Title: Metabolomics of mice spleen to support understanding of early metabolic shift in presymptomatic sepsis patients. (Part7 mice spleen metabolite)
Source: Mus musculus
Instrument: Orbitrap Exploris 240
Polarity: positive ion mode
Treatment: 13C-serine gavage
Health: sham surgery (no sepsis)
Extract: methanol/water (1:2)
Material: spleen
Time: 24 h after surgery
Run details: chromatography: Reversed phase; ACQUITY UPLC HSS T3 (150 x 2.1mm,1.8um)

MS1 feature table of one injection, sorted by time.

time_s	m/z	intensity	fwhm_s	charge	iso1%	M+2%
521	332.280	4.5e5	3	-	-	-
521	337.235	4.4e5	3	-	-	-
521	315.253	3.0e5	3	-	-	-
522	382.295	4.1e5	4	-	-	-
522	181.159	1.7e5	5	-	-	-
523	315.264	7.7e5	7	1	15	-
524	219.174	3.0e5	9	-	-	-
524	221.190	1.6e5	4	-	-	-
525	186.185	2.4e5	3	-	-	-
525	279.204	3.5e5	4	-	-	-
525	163.075	3.0e5	5	-	-	-
526	212.201	5.1e5	4	-	-	-
526	98.984	3.6e5	4	-	-	-
526	177.127	3.1e5	6	-	-	-
526	211.109	2.6e5	3	-	-	-
526	155.047	1.7e5	7	-	-	-
526	193.122	1.6e5	7	-	-	-
526	159.117	1.6e5	4	-	-	-
527	286.238	1.7e5	3	-	-	-
528	269.211	2.0e5	5	-	-	-
529	429.340	1.2e6	3	-	-	-
529	213.149	1.1e6	4	-	-	-
529	451.276	9.6e5	4	1	24	-
529	540.269	9.2e5	3	1	31	-
529	444.362	9.0e5	4	1	37	-
529	467.239	7.7e5	4	1	27	-
529	376.293	5.2e5	4	-	-	-
529	474.354	4.5e5	3	-	-	-
529	581.232	3.6e5	3	-	-	-
529	513.245	2.8e5	3	-	-	-
529	503.290	2.7e5	5	-	-	-
529	457.357	2.6e5	3	-	-	-
529	613.170	2.3e5	3	-	-	-
529	107.588	2.0e5	3	-	-	-
529	185.154	1.8e5	5	-	-	-
529	603.214	1.6e5	3	-	-	-
529	203.081	1.6e5	8	-	-	-
529	322.952	1.5e5	28	-	-	-
529	834.603	1.5e5	7	-	-	-
529	783.553	7.2e5	3	-	-	-
529	316.321	5.9e5	4	-	-	-
529	267.172	4.8e5	7	-	-	-
529	271.238	2.6e5	5	-	-	-
529	412.336	2.4e5	3	-	-	-
529	548.452	1.6e5	14	-	-	-
530	310.310	1.3e6	12	1	22	-
530	257.211	1.2e6	5	-	-	-
530	349.258	6.6e5	5	-	-	-
530	681.997	1.7e5	12	-	-	-
530	678.338	1.5e5	39	-	-	-
530	146.974	1.4e5	39	-	-	-
531	366.285	7.9e5	4	-	-	-
531	387.214	7.5e5	3	-	-	-
531	397.237	3.2e5	3	-	-	-
531	380.301	3.0e5	5	-	-	-
531	357.244	3.0e5	3	-	-	-
531	415.247	1.9e5	3	-	-	-
531	335.125	1.4e6	3	1	20	-
531	310.201	3.0e5	5	-	-	-
531	239.070	2.6e5	3	-	-	-
531	277.237	1.6e5	3	-	-	-
532	248.258	4.8e5	3	-	-	-
532	351.099	3.3e5	3	-	-	-
532	344.186	2.6e5	5	-	-	-
532	328.215	1.6e5	3	-	-	-
533	195.102	5.8e5	4	-	-	-
533	265.216	5.5e5	3	-	-	-
533	223.097	3.7e5	3	-	-	-
533	177.091	1.9e5	3	-	-	-
533	318.300	1.6e5	3	-	-	-
533	266.209	1.2e6	3	1	15	-
533	269.248	4.5e5	5	1	20	-
533	332.292	3.2e5	9	-	-	-
533	683.294	1.7e5	14	-	-	-
534	309.119	2.6e5	3	-	-	-
534	685.436	1.7e5	57	-	-	-
535	445.276	1.9e5	3	-	-	-
535	383.204	7.9e5	3	-	-	-
535	378.249	3.2e5	3	-	-	-
535	374.327	1.9e5	3	-	-	-
536	129.055	5.6e5	4	-	-	-
536	203.128	4.6e5	4	-	-	-
536	167.055	4.5e5	3	-	-	-
536	281.173	4.3e5	4	-	-	-
536	217.143	2.8e5	9	-	-	-
536	143.070	2.4e5	9	-	-	-
536	299.062	2.4e5	3	-	-	-
536	111.044	1.7e5	9	-	-	-
536	181.071	1.6e5	3	-	-	-
537	297.082	1.7e6	3	-	-	-
537	222.183	1.3e6	4	1	12	-
537	223.064	7.7e5	3	-	-	-
537	371.101	4.6e5	3	-	-	-
537	298.082	3.4e5	3	-	-	-
537	299.079	2.6e5	3	-	-	-
537	149.045	1.8e5	3	-	-	-
537	115.039	1.6e5	19	-	-	-
537	256.227	1.4e5	3	-	-	-
538	330.210	2.1e5	7	-	-	-
538	181.050	4.7e5	3	-	-	-
538	317.115	4.0e5	4	-	-	-
538	579.293	2.5e5	3	-	-	-
539	233.211	5.4e5	4	-	-	-
539	359.291	2.8e5	4	-	-	-
539	310.201	1.9e5	4	-	-	-
540	332.331	2.5e5	3	-	-	-
540	207.174	1.7e5	13	-	-	-
541	399.235	6.2e5	4	1	21	-
541	359.243	3.1e5	5	-	-	-
541	277.237	2.5e5	3	-	-	-
542	271.227	1.4e6	5	1	19	-
542	285.242	8.1e5	5	1	15	-
542	659.481	2.6e5	17	-	-	-
542	293.209	2.3e5	5	-	-	-
543	415.247	2.5e5	6	-	-	-
544	275.222	6.7e5	5	-	-	-
544	275.258	6.0e5	5	-	-	-
544	392.281	5.8e5	7	1	20	-
544	233.190	4.5e5	3	-	-	-
544	316.321	2.2e5	3	-	-	-
544	183.174	2.0e5	7	-	-	-
544	399.179	1.9e5	3	-	-	-
544	313.177	1.5e5	3	-	-	-
544	410.292	1.3e5	3	-	-	-
544	292.285	7.2e5	3	-	-	-
544	355.215	4.0e5	3	-	-	-
544	411.253	2.1e5	5	-	-	-
545	719.491	8.1e5	4	1	44	-
545	397.236	5.5e5	6	1	23	-
545	357.244	4.5e5	5	-	-	-
545	727.479	2.9e5	3	-	-	-
545	394.316	2.0e5	3	-	-	-
545	131.070	1.9e5	9	-	-	-
545	834.333	1.8e5	6	-	-	-
545	422.348	1.7e5	3	-	-	-
546	406.297	3.3e5	5	-	-	-
546	375.255	3.1e5	5	-	-	-
546	396.240	1.5e5	5	-	-	-
546	659.983	1.5e5	24	-	-	-
546	321.166	6.9e5	4	-	-	-
547	253.143	1.5e5	7	-	-	-
548	200.201	1.3e6	4	1	12	-
548	592.129	2.6e5	3	-	-	-
548	363.320	2.1e5	3	-	-	-
549	416.367	7.7e5	4	1	31	-
549	421.323	1.4e5	3	-	-	-
550	683.294	1.6e5	8	-	-	-
550	660.487	1.6e5	12	-	-	-
551	247.227	8.1e5	7	1	15	-
551	423.241	5.8e5	3	-	-	-
551	467.205	2.6e5	4	-	-	-
551	445.224	1.9e5	3	-	-	-
551	572.437	1.9e5	6	-	-	-
552	421.223	1.2e6	3	1	21	-
552	416.268	1.2e6	3	1	18	-
552	319.284	8.0e5	4	1	23	-
552	459.179	7.9e5	4	1	23	-
552	255.232	3.7e5	11	-	-	-
552	710.381	2.0e5	5	-	-	-
552	350.327	1.8e5	4	-	-	-
552	616.463	1.4e5	7	-	-	-
552	291.253	1.3e6	9	1	18	-
552	308.280	6.2e5	7	1	22	-
552	335.279	5.5e5	9	1	22	-
552	427.267	5.3e5	5	1	27	-
552	326.378	4.2e5	4	-	-	-
552	746.563	2.9e5	4	-	-	-
552	484.384	2.7e5	5	-	-	-
552	387.274	2.3e5	5	-	-	-
552	528.411	1.9e5	9	-	-	-
552	341.266	1.7e5	3	-	-	-
553	352.306	5.7e5	9	1	22	-
553	396.332	4.1e5	7	-	-	-
554	273.185	1.4e6	4	1	18	-
554	746.615	2.6e5	3	-	-	-
554	746.667	3.2e5	10	-	-	-
554	787.869	2.2e5	7	-	-	-
554	834.392	2.0e5	7	-	-	-
554	437.374	1.6e5	3	-	-	-
554	214.217	1.6e5	3	-	-	-
554	279.231	1.6e5	24	-	-	-
555	300.290	2.2e5	4	-	-	-
555	709.484	1.4e5	5	-	-	-
556	394.280	1.3e6	5	1	16	-
556	372.347	3.2e5	3	-	-	-
556	415.210	3.2e5	6	-	-	-
556	834.273	3.0e5	7	-	-	-
556	834.096	2.9e5	6	-	-	-
556	787.926	2.5e5	7	-	-	-
556	709.385	2.3e5	11	-	-	-
556	394.329	1.7e5	3	-	-	-
556	226.217	1.4e5	4	-	-	-
556	292.248	1.3e6	4	1	18	-
556	579.404	5.4e5	3	-	-	-
556	318.244	5.2e5	4	-	-	-
556	301.218	4.4e5	4	-	-	-
556	109.101	4.3e5	5	-	-	-
556	95.086	4.2e5	5	-	-	-
556	574.449	4.0e5	3	-	-	-
556	323.200	3.8e5	4	-	-	-
556	306.264	3.5e5	4	-	-	-
556	203.086	3.2e5	10	-	-	-
556	201.185	3.0e5	4	-	-	-
556	637.469	3.0e5	20	2	54	-
556	746.508	2.6e5	4	-	-	-
556	709.285	2.5e5	7	-	-	-
556	709.333	2.3e5	6	-	-	-
556	315.234	2.2e5	3	-	-	-
556	332.262	2.2e5	3	-	-	-
556	394.353	2.1e5	3	-	-	-
556	788.092	1.9e5	9	-	-	-
556	337.216	1.8e5	3	-	-	-
556	375.146	1.7e5	3	-	-	-
556	85.101	1.5e5	14	-	-	-
556	215.201	1.4e5	3	-	-	-
557	487.231	1.1e6	4	1	23	-
557	465.249	1.1e6	4	1	23	-
557	363.310	7.4e5	4	1	28	-
557	503.205	4.1e5	3	-	-	-
557	385.292	4.1e5	4	-	-	-
557	310.238	3.9e5	4	-	-	-
557	237.148	1.6e5	5	-	-	-
557	115.039	1.5e5	11	-	-	-
558	268.227	1.1e6	4	1	18	-
558	191.179	9.6e5	4	1	17	-
558	746.403	3.6e5	5	-	-	-
558	233.190	3.4e5	4	-	-	-
558	655.512	2.4e5	5	-	-	-
558	787.982	2.1e5	9	-	-	-
558	746.563	3.1e5	3	-	-	-
558	788.149	1.7e5	9	-	-	-
560	373.306	6.6e5	3	1	22	-
560	645.466	1.7e5	12	-	-	-
560	214.217	1.6e5	3	-	-	-
562	429.319	5.6e5	4	-	-	-
562	531.258	5.0e5	4	1	29	-
562	387.274	5.8e5	8	-	-	-
562	115.039	1.5e5	12	-	-	-
564	623.453	1.5e5	13	-	-	-
565	615.456	2.9e5	16	-	-	-
565	443.241	1.6e5	7	-	-	-
565	390.358	7.8e5	12	1	28	-
565	405.285	7.3e5	5	1	22	-
565	402.338	4.6e5	10	-	-	-
565	267.268	4.2e5	12	-	-	-
565	407.294	2.4e5	12	-	-	-
565	473.345	2.4e5	4	-	-	-
565	288.217	2.4e5	3	-	-	-
565	421.310	1.5e5	10	-	-	-
566	739.606	1.3e6	8	1	45	13
566	271.190	4.7e5	3	-	-	-
566	719.445	3.5e5	5	2	67	-
566	293.173	2.0e5	4	-	-	-
566	741.459	1.9e5	5	2	82	-
566	413.251	1.8e5	3	-	-	-
567	697.432	5.2e5	5	2	81	-
567	344.226	3.4e5	9	-	-	-
567	399.269	1.6e5	12	-	-	-
567	401.342	1.5e5	9	-	-	-
567	371.327	1.2e6	4	1	25	-
567	675.419	7.5e5	6	2	69	-
567	398.275	5.7e5	12	-	-	-
567	416.354	2.5e5	9	-	-	-
567	364.227	2.5e5	4	-	-	-
567	615.957	2.0e5	14	-	-	-
567	393.309	1.9e5	3	-	-	-
567	385.312	1.7e5	8	-	-	-
567	349.181	1.5e5	5	-	-	-
569	653.406	1.0e6	6	2	71	-
569	592.373	1.3e6	4	1	31	-
570	631.393	1.3e6	6	2	72	-
571	609.380	1.6e6	7	2	74	-
571	258.243	9.8e5	6	1	14	-
571	280.225	2.4e5	6	-	-	-
571	660.489	1.9e5	3	-	-	-
572	616.463	2.8e5	4	-	-	-
572	601.440	2.1e5	11	-	-	-
573	556.442	1.3e6	4	1	31	-
573	636.399	1.1e6	4	1	32	-
573	107.070	1.0e6	5	-	-	-
573	329.160	8.3e5	4	1	17	-
573	264.253	2.9e5	4	-	-	-
573	572.437	2.7e5	4	-	-	-
573	361.222	1.9e5	5	-	-	-
573	425.215	1.0e6	4	1	19	-
573	269.209	3.3e5	5	-	-	-
573	528.411	2.7e5	3	-	-	-
574	484.384	3.1e5	4	-	-	-
574	282.279	1.8e5	13	-	-	-
574	409.329	1.6e5	14	-	-	-
575	291.253	1.1e6	4	1	16	-
575	494.324	6.5e5	4	1	26	-
575	335.279	3.4e5	4	-	-	-
575	440.358	3.3e5	4	1	32	-
575	352.306	3.3e5	5	-	-	-
575	579.427	2.0e5	16	-	-	-
575	297.242	1.4e5	21	-	-	-
575	680.425	7.5e5	4	1	41	-
575	284.331	6.5e5	6	1	22	-
575	600.468	5.1e5	5	1	33	-
575	396.332	4.3e5	4	-	-	-
575	308.280	4.2e5	5	-	-	-
575	408.254	1.8e5	7	-	-	-
577	477.301	1.6e6	9	2	61	-
577	330.337	5.7e5	4	1	16	-
577	936.568	5.0e5	9	1	56	-
577	253.216	2.0e5	5	-	-	-
577	579.928	1.4e5	11	-	-	-
577	285.206	1.4e6	4	1	16	-
577	455.288	1.1e6	9	2	53	-
577	892.542	8.0e5	9	1	49	20
577	724.451	4.7e5	4	1	35	-
577	341.172	2.3e5	4	-	-	-
577	644.494	2.3e5	4	-	-	-
577	298.274	1.8e5	4	-	-	-
578	433.274	3.6e5	9	2	72	-
578	241.216	1.9e5	7	-	-	-
579	848.516	1.2e6	9	1	46	17
579	320.243	2.1e5	5	-	-	-
579	452.280	2.0e5	9	-	-	-
579	768.478	1.8e5	3	-	-	-
579	804.489	1.3e6	9	1	52	16
579	422.311	1.2e6	6	1	22	-
579	387.274	2.1e5	5	-	-	-
580	405.285	8.7e5	5	1	25	-
580	375.290	4.3e5	4	2	52	-
580	593.442	2.8e5	18	2	64	-
581	203.128	1.4e6	5	1	11	-
581	760.463	1.3e6	9	1	45	13
581	185.117	9.8e5	5	1	10	-
581	231.159	7.4e5	5	-	-	-
581	318.264	6.0e5	7	1	19	-
581	227.164	2.5e5	5	-	-	-
581	199.133	1.8e5	6	-	-	-
581	217.143	1.5e6	5	1	13	-
581	716.437	1.2e6	9	1	48	11
581	397.304	4.2e5	5	2	35	-
581	496.306	2.6e5	10	-	-	-
581	325.178	2.4e5	7	-	-	-
581	139.112	2.2e5	5	-	-	-
581	557.414	1.7e5	11	-	-	-
582	672.411	9.9e5	9	1	45	11
582	301.216	1.7e5	3	-	-	-
583	628.384	8.0e5	9	1	37	-
583	441.329	1.5e5	3	-	-	-
584	310.208	3.5e5	7	-	-	-
584	584.358	5.5e5	9	1	38	-
584	372.347	4.3e5	3	-	-	-
584	394.329	2.3e5	3	-	-	-
584	177.112	1.9e5	5	-	-	-
585	540.332	3.7e5	10	-	-	-
585	444.363	1.9e5	3	-	-	-
587	343.296	1.9e5	11	-	-	-
588	571.429	2.2e5	20	-	-	-
588	267.194	1.8e5	6	-	-	-
588	406.121	2.5e5	4	-	-	-
588	535.400	1.4e5	12	-	-	-
589	227.201	2.9e5	5	-	-	-
589	209.190	1.6e5	7	-	-	-
591	383.141	1.5e5	3	-	-	-
591	115.039	1.4e5	29	-	-	-
592	214.217	2.3e5	4	-	-	-
593	301.238	1.4e5	4	-	-	-
594	343.332	7.1e5	4	1	25	-
594	311.219	1.4e5	5	-	-	-
595	289.237	1.8e5	5	-	-	-
595	571.931	1.6e5	20	-	-	-
597	285.242	3.0e5	9	-	-	-
597	329.211	2.0e5	4	1	34	-
597	243.195	1.6e5	9	-	-	-
597	276.290	1.4e5	5	-	-	-
597	127.112	1.4e5	6	-	-	-
597	614.447	1.4e5	3	-	-	-
598	356.352	1.6e5	4	-	-	-
598	570.421	1.3e5	4	-	-	-
598	568.340	5.4e5	4	1	31	-
599	297.082	2.9e5	3	-	-	-
599	445.120	2.9e5	3	-	-	-
599	526.395	1.4e5	4	-	-	-
600	463.131	1.1e6	4	1	39	24
600	371.101	3.1e5	5	-	-	-
600	480.157	3.1e5	4	1	40	-
600	223.064	1.9e5	3	-	-	-
600	549.917	1.5e5	22	-	-	-
600	167.055	1.4e5	3	-	-	-
602	549.416	2.2e5	18	-	-	-
602	566.322	1.8e5	4	-	-	-
602	353.230	3.8e5	9	-	-	-
602	367.251	1.7e5	4	-	-	-
602	358.241	1.5e5	6	-	-	-
602	542.322	1.5e5	3	-	-	-
602	400.342	1.4e5	5	-	-	-
603	272.258	1.4e6	5	1	15	-
603	294.240	3.4e5	4	-	-	-
608	360.363	1.7e5	4	-	-	-
610	228.232	1.1e6	4	1	13	-
610	250.214	1.5e5	3	-	-	-
612	299.258	8.0e5	9	1	21	-
612	313.274	4.9e5	12	1	19	-
614	115.039	1.4e5	178	-	-	-
